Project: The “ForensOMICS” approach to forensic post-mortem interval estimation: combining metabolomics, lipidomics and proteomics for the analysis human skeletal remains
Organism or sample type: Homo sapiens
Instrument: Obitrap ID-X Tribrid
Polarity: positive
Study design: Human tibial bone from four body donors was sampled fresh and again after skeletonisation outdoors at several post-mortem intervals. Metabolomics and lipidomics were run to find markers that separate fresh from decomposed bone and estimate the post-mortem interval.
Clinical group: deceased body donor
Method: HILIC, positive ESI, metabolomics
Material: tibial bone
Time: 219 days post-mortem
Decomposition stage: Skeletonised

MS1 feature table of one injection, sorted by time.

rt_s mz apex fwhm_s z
126 697.488 5.3e5 6 2
126 816.079 4.2e5 4 -
126 244.190 3.7e5 5 -
127 542.716 1.0e6 3 3
127 815.577 1.0e6 5 -
127 518.697 4.5e5 3 -
127 524.373 8.4e6 4 3
127 245.128 4.8e5 3 -
128 835.584 2.4e7 4 2
128 563.067 2.1e7 4 3
128 777.542 2.0e7 4 2
128 813.571 2.0e7 5 2
128 539.048 1.6e7 3 3
128 557.391 6.8e5 4 1
128 572.067 6.4e5 4 3
128 828.087 4.3e5 3 -
128 558.061 4.2e5 4 3
128 237.169 3.7e5 4 -
129 577.742 2.4e7 3 3
129 592.418 2.3e7 4 3
129 857.597 2.2e7 3 2
129 799.555 2.0e7 3 2
129 821.568 1.6e7 3 2
129 879.610 1.6e7 3 2
129 553.724 1.6e7 3 3
129 659.981 9.3e5 5 -
129 719.501 8.0e5 4 2
129 741.514 6.7e5 3 2
129 763.527 6.5e5 3 2
129 533.373 5.5e5 3 -
129 535.398 5.1e5 3 -
129 586.743 3.8e5 3 -
129 568.399 1.3e7 4 3
129 844.083 1.0e7 5 -
129 844.584 5.0e6 5 -
129 173.460 3.6e6 3 -
129 212.164 6.7e5 3 -
129 622.944 4.8e5 2 -
129 557.914 4.7e5 3 2
129 243.120 4.6e5 3 -
129 656.785 4.2e5 4 -
129 573.072 4.1e5 3 -
129 644.456 4.0e5 4 2
129 295.153 3.8e5 2 -
129 893.623 3.7e5 3 -
129 785.540 3.7e5 4 -
129 548.049 3.4e5 5 -
129 621.395 3.3e5 2 -
129 491.373 3.2e5 5 2
131 569.736 7.0e5 5 -
131 268.175 4.4e5 4 -
131 786.041 3.9e5 4 -
131 607.093 1.6e7 4 3
131 901.623 1.2e7 4 2
131 843.581 1.1e7 5 -
131 326.377 8.9e6 2 1
131 865.594 8.6e6 2 2
131 583.074 8.0e6 6 3
131 923.636 7.7e6 2 2
131 845.086 1.9e6 5 1
131 309.166 7.6e5 3 -
131 187.107 7.6e5 3 -
131 535.901 6.8e5 2 -
131 845.587 5.8e5 4 -
131 807.553 4.3e5 2 2
131 209.138 4.2e5 4 -
131 544.714 3.7e5 2 -
131 948.716 3.5e5 3 -
134 621.769 1.2e7 4 3
134 597.750 8.8e6 3 3
134 887.607 4.8e6 3 2
134 945.649 4.2e6 4 2
134 304.299 3.7e6 3 1
134 298.346 1.2e6 2 1
134 332.330 1.0e6 3 1
134 925.642 5.0e5 2 -
134 688.482 3.7e5 3 2
134 636.444 9.4e6 5 3
134 612.425 4.9e6 6 3
134 909.620 2.8e6 6 2
134 242.283 2.5e6 2 1
134 652.456 6.2e5 6 -
136 223.153 6.4e5 4 -
136 256.299 4.1e5 3 -
137 651.119 4.8e6 7 3
138 627.100 3.3e6 6 3
138 967.662 2.4e6 6 2
138 931.634 1.8e6 6 2
138 989.676 1.5e6 7 1
138 666.798 8.2e5 7 -
138 667.132 3.3e5 7 -
139 114.091 7.0e5 5 1
140 665.795 3.4e6 6 3
140 641.776 2.4e6 6 3
140 990.177 1.4e6 6 1
140 953.647 1.1e6 4 2
141 680.470 2.3e6 6 3
141 975.660 7.0e5 6 2
142 656.451 1.7e6 6 3
142 695.146 1.5e6 6 3
